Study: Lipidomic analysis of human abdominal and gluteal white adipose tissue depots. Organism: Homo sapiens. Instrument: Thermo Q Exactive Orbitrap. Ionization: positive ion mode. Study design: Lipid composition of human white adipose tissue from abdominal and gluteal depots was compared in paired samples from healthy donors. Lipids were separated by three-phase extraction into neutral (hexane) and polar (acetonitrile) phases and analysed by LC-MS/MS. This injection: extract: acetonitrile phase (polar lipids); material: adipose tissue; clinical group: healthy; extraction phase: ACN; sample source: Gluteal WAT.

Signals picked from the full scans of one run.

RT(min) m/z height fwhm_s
5.73 341.2330 6.5e4 16
5.73 304.8960 5.5e4 21
5.78 259.1909 3.8e5 13
5.78 436.4004 3.1e5 13
5.78 742.5013 1.2e5 16
5.78 391.8300 7.1e4 264
5.78 628.4995 5.6e4 45
5.82 402.3585 3.9e5 11
5.82 948.7211 2.7e5 48
5.82 640.3942 2.5e5 344
5.82 783.5759 1.9e5 19
5.82 430.3903 1.1e5 13
5.82 405.3008 7.7e4 37
5.82 420.2978 5.7e4 93
5.82 326.2332 5.5e4 32
5.86 461.3644 4.8e5 40
5.86 412.3066 4.2e5 19
5.86 904.6948 3.5e5 37
5.86 521.3793 2.6e5 11
5.86 519.3603 1.5e5 29
5.86 561.8660 8.2e4 72
5.86 257.1374 6.7e4 75
5.86 601.5243 5.4e4 53
5.91 823.6049 4.5e5 13
5.91 448.3360 1.6e5 11
5.91 375.3475 1.1e5 40
5.91 584.3811 1.0e5 317
5.91 307.8574 8.7e4 288
5.91 461.8302 6.8e4 189
5.95 860.6684 4.1e5 45
5.95 392.3741 2.6e5 13
5.95 298.3110 2.0e5 16
5.95 479.3738 1.4e5 13
5.95 427.2828 6.9e4 51
6.00 419.3324 3.1e5 13
6.00 397.3196 2.2e5 11
6.00 829.6178 2.2e5 24
6.00 824.6628 1.7e5 24
6.00 566.4126 1.6e5 13
6.00 497.2592 1.3e5 53
6.00 568.4254 1.2e5 16
6.00 490.3462 9.7e4 37
6.00 376.2704 6.1e4 136
6.00 497.4248 4.9e4 29
6.00 427.8473 4.7e4 35
6.04 816.6422 4.8e5 43
6.04 485.3612 4.2e5 11
6.04 478.1792 2.5e5 53
6.04 837.6575 1.5e5 16
6.04 520.3337 4.9e4 24
6.04 315.2537 4.8e4 29
6.09 481.2853 4.0e5 45
6.09 336.3266 1.5e5 19
6.09 623.4537 6.6e4 32
6.09 268.1995 4.8e4 21
6.13 772.6160 4.8e5 43
6.13 290.8671 1.4e5 368
6.13 553.8962 1.4e5 21
6.13 427.6000 7.5e4 138
6.13 292.8640 5.2e4 21
6.18 538.1461 1.0e5 45
6.18 417.3471 6.6e4 43
6.18 395.2890 5.3e4 59
6.22 728.5895 4.5e5 43
6.22 317.8861 1.2e5 344
6.31 751.6210 4.4e5 19
6.31 454.4629 9.2e4 40
6.31 514.8772 5.7e4 130
6.31 417.8038 5.4e4 40
6.31 342.3008 4.1e4 19
6.35 686.5216 5.0e5 8
6.35 457.2725 4.8e5 53
6.35 684.5632 4.6e5 40
6.35 707.5948 4.6e5 11
6.35 626.5375 7.7e4 267
6.35 439.8168 6.2e4 35
6.35 437.4363 4.5e4 16
6.40 546.4377 6.1e4 40
6.44 801.5535 5.4e5 11
6.44 589.8382 4.7e4 13
6.44 283.2270 4.2e4 24
6.49 640.5367 4.1e5 37
6.49 432.3007 3.8e5 8
6.49 426.8425 1.1e5 226
6.49 443.8331 6.4e4 154
6.49 661.4664 6.2e4 16
6.49 560.8732 6.0e4 157
6.49 656.5102 5.7e4 16
6.49 256.9626 4.6e4 35
6.53 606.3330 2.9e5 11
6.53 386.4000 1.5e5 29
6.53 510.4892 1.1e5 19
6.53 324.3267 1.1e5 74
6.57 520.3562 4.6e5 8
6.57 596.5108 4.0e5 37
6.57 774.5663 3.2e5 35
6.57 800.5816 1.9e5 48
6.57 499.3053 8.8e4 77
6.57 557.3470 6.2e4 16
6.57 293.1743 6.0e4 133
